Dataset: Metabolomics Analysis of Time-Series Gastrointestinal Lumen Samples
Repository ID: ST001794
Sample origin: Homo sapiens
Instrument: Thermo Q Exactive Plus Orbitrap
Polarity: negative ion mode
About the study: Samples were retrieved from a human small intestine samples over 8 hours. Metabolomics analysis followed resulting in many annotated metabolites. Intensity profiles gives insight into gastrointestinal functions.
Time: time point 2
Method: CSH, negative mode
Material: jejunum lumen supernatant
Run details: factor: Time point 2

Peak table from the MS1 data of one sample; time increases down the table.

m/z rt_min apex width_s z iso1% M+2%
297.996 3.78 1.7e5 3 - - -
391.302 3.78 7.0e4 11 - - -
194.905 3.78 5.5e4 5 - - -
212.099 3.79 1.8e5 12 - - -
213.019 3.80 1.3e5 6 - - -
391.272 3.80 7.1e4 15 - - -
312.897 3.81 8.7e4 10 - - -
114.935 3.81 7.6e4 9 - - -
135.034 3.83 2.6e5 2 - - -
337.310 3.83 2.2e5 3 - - -
156.979 3.83 5.5e4 9 - - -
220.019 3.84 1.8e5 3 - - -
215.081 3.84 1.0e5 1 - - -
358.993 3.84 1.5e5 3 - - -
213.133 3.85 1.5e5 12 - - -
213.089 3.85 1.6e5 3 - - -
212.048 3.86 1.4e5 14 - - -
143.020 3.86 5.9e4 22 - - -
135.034 3.86 2.3e5 3 - - -
297.996 3.86 1.5e5 4 - - -
508.347 3.86 1.2e5 2 - - -
336.909 3.86 1.2e5 2 - - -
146.964 3.87 1.0e5 2 - - -
142.039 3.87 9.7e4 1 - - -
119.023 3.87 8.9e4 6 - - -
218.005 3.88 9.1e4 6 - - -
215.003 3.89 3.6e5 51 - - -
382.914 3.89 1.2e5 2 - - -
322.893 3.89 5.6e4 7 - - -
298.129 3.90 1.2e5 4 - - -
290.904 3.90 9.8e4 4 - - -
264.016 3.90 9.8e4 4 - - -
496.888 3.90 9.7e4 3 - - -
299.005 3.91 9.4e4 9 - - -
284.989 3.92 5.7e4 11 - - -
172.961 3.93 5.8e4 30 - - -
129.090 3.93 5.4e4 4 - - -
418.911 3.93 1.3e5 3 - - -
441.279 3.93 1.0e5 2 - - -
336.963 3.93 1.0e5 18 - - -
156.979 3.94 1.1e5 2 - - -
146.964 3.94 1.0e5 4 - - -
137.026 3.94 2.2e5 3 - - -
374.893 3.94 1.3e5 4 - - -
230.048 3.94 1.0e5 11 - - -
135.034 3.95 2.3e5 8 - - -
486.898 3.95 1.2e5 7 - - -
215.081 3.95 7.5e4 3 - - -
358.945 3.96 1.4e5 5 - - -
212.105 3.96 1.2e5 4 - - -
216.076 3.96 6.2e4 5 - - -
212.040 3.96 6.2e4 6 - - -
119.023 3.96 5.9e4 3 - - -
212.099 3.97 1.8e5 6 - - -
213.136 3.97 1.7e5 9 - - -
213.020 3.97 1.5e5 15 - - -
137.026 3.97 1.5e5 3 - - -
913.580 3.98 4.3e5 2 1 66 -
483.326 3.98 1.7e5 6 - - -
316.103 3.98 6.3e4 10 - - -
492.360 3.99 1.4e5 3 - - -
218.005 3.99 9.1e4 8 - - -
212.110 3.99 6.8e4 9 - - -
264.016 3.99 5.8e4 4 - - -
211.226 3.99 2.8e5 4 - - -
240.944 3.99 1.1e5 8 - - -
496.888 3.99 6.1e4 5 - - -
242.984 4.00 1.1e5 5 - - -
299.993 4.00 5.5e4 4 - - -
137.026 4.01 1.1e5 2 - - -
269.248 4.01 9.7e4 3 - - -
215.081 4.03 8.3e4 6 - - -
442.396 4.04 1.2e5 2 - - -
209.933 4.05 5.9e4 8 - - -
234.920 4.05 3.3e5 112 - - -
299.005 4.05 9.7e4 10 - - -
386.342 4.06 1.2e5 2 - - -
227.201 4.07 8.7e4 21 - - -
496.889 4.07 5.6e4 5 - - -
114.935 4.07 6.3e4 48 - - -
344.134 4.07 6.1e4 10 - - -
163.111 4.08 2.4e5 24 - - -
135.034 4.08 2.4e5 6 - - -
276.990 4.08 9.5e4 11 - - -
142.039 4.08 9.4e4 4 - - -
213.089 4.09 1.7e5 5 - - -
330.999 4.09 5.8e4 3 - - -
137.026 4.10 1.9e5 6 - - -
197.047 4.10 1.4e5 4 - - -
344.929 4.11 1.5e5 3 - - -
400.870 4.11 6.2e4 5 - - -
135.034 4.11 2.1e5 4 - - -
202.986 4.11 2.0e5 3 - - -
118.968 4.11 9.8e4 5 - - -
116.024 4.11 9.3e4 12 - - -
142.003 4.11 5.6e4 14 - - -
143.020 4.13 5.9e4 10 - - -
175.952 4.13 1.0e5 6 - - -
425.362 4.14 1.9e5 3 - - -
419.318 4.14 1.5e5 4 - - -
426.932 4.14 1.2e5 6 - - -
332.270 4.14 5.8e4 7 - - -
218.005 4.14 5.5e4 6 - - -
171.138 4.14 1.7e5 4 - - -
305.022 4.14 1.6e5 7 - - -
240.944 4.14 1.0e5 6 - - -
201.024 4.14 5.6e4 3 - - -
211.066 4.15 9.1e4 13 - - -
236.970 4.16 5.7e4 4 - - -
393.283 4.17 1.4e5 3 - - -
157.085 4.17 9.7e4 5 - - -
387.025 4.17 5.9e4 3 - - -
215.081 4.18 9.0e4 2 - - -
242.984 4.18 5.7e4 2 - - -
300.911 4.18 1.1e5 3 - - -
281.248 4.19 1.6e5 4 - - -
212.051 4.20 2.9e5 21 - - -
215.081 4.20 1.1e5 3 - - -
146.964 4.20 9.6e4 3 - - -
648.369 4.20 6.2e4 3 - - -
135.034 4.21 2.3e5 4 - - -
507.373 4.21 1.3e5 3 - - -
201.024 4.22 6.1e4 4 - - -
322.893 4.22 5.9e4 4 - - -
212.096 4.22 3.0e5 2 - - -
146.023 4.22 1.2e5 6 - - -
334.105 4.22 6.4e4 9 - - -
284.990 4.22 6.3e4 1 - - -
828.561 4.23 3.9e5 4 - - -
299.993 4.23 6.0e4 5 - - -
143.106 4.23 2.4e5 60 - - -
496.888 4.23 5.4e4 8 - - -
829.564 4.24 2.5e5 3 - - -
218.005 4.25 1.0e5 2 - - -
135.034 4.26 2.1e5 4 - - -
212.044 4.27 1.6e5 5 - - -
486.898 4.27 1.1e5 10 - - -
312.897 4.27 9.3e4 3 - - -
142.039 4.28 1.1e5 4 - - -
159.974 4.29 1.7e5 5 - - -
370.242 4.29 1.4e5 4 - - -
115.919 4.29 9.7e4 7 - - -
214.127 4.29 6.2e4 8 - - -
439.282 4.30 3.9e5 5 1 37 37
199.169 4.30 3.6e5 4 - - -
493.346 4.30 3.0e5 3 1 19 -
419.318 4.30 1.7e5 3 - - -
445.352 4.30 1.4e5 3 - - -
465.325 4.30 1.3e5 3 - - -
403.305 4.30 1.1e5 5 - - -
218.962 4.30 6.2e4 5 - - -
135.034 4.31 2.5e5 5 - - -
137.026 4.31 1.9e5 2 - - -
325.183 4.31 1.7e5 6 - - -
396.929 4.31 1.4e5 5 - - -
391.272 4.31 9.1e4 20 - - -
334.105 4.31 6.7e4 7 - - -
143.020 4.31 6.1e4 6 - - -
559.400 4.31 2.9e5 2 - - -
545.385 4.31 2.3e5 3 - - -
507.373 4.31 2.1e5 3 - - -
501.378 4.31 1.4e5 2 - - -
344.134 4.31 1.3e5 3 - - -
648.369 4.31 1.2e5 5 - - -
211.223 4.31 6.8e4 3 - - -
336.963 4.31 5.6e4 9 - - -
409.310 4.31 5.5e4 2 - - -
378.275 4.32 2.5e5 4 - - -
156.996 4.32 1.5e5 3 - - -
215.067 4.32 6.6e4 3 - - -
212.929 4.33 2.6e5 3 - - -
156.942 4.33 2.3e5 39 - - -
508.348 4.33 1.6e5 5 - - -
400.870 4.33 1.2e5 5 - - -
381.372 4.34 3.1e5 4 1 17 -
215.081 4.34 1.1e5 7 - - -
212.099 4.36 2.6e5 2 - - -
212.045 4.36 1.5e5 2 - - -
364.888 4.36 9.9e4 3 - - -
370.867 4.37 1.1e5 3 - - -
209.933 4.37 1.0e5 4 - - -
142.977 4.38 9.8e4 3 - - -
141.012 4.38 7.2e4 3 - - -
135.034 4.38 2.0e5 2 - - -
215.081 4.39 1.1e5 3 - - -
236.970 4.39 5.5e4 10 - - -
142.019 4.39 3.3e5 50 - - -
387.025 4.40 1.0e5 2 - - -
212.048 4.40 1.7e5 3 - - -
211.066 4.40 1.0e5 4 - - -
330.999 4.41 1.0e5 3 - - -
463.342 4.42 2.7e5 3 1 42 -
135.034 4.42 2.2e5 5 - - -
453.313 4.42 3.2e5 3 - - -
339.326 4.42 3.1e5 3 - - -
477.357 4.42 2.4e5 3 1 18 -
455.309 4.42 1.4e5 2 - - -
440.947 4.42 1.0e5 4 3 61 -
212.926 4.43 3.1e5 4 - - -
211.226 4.43 2.4e5 3 - - -
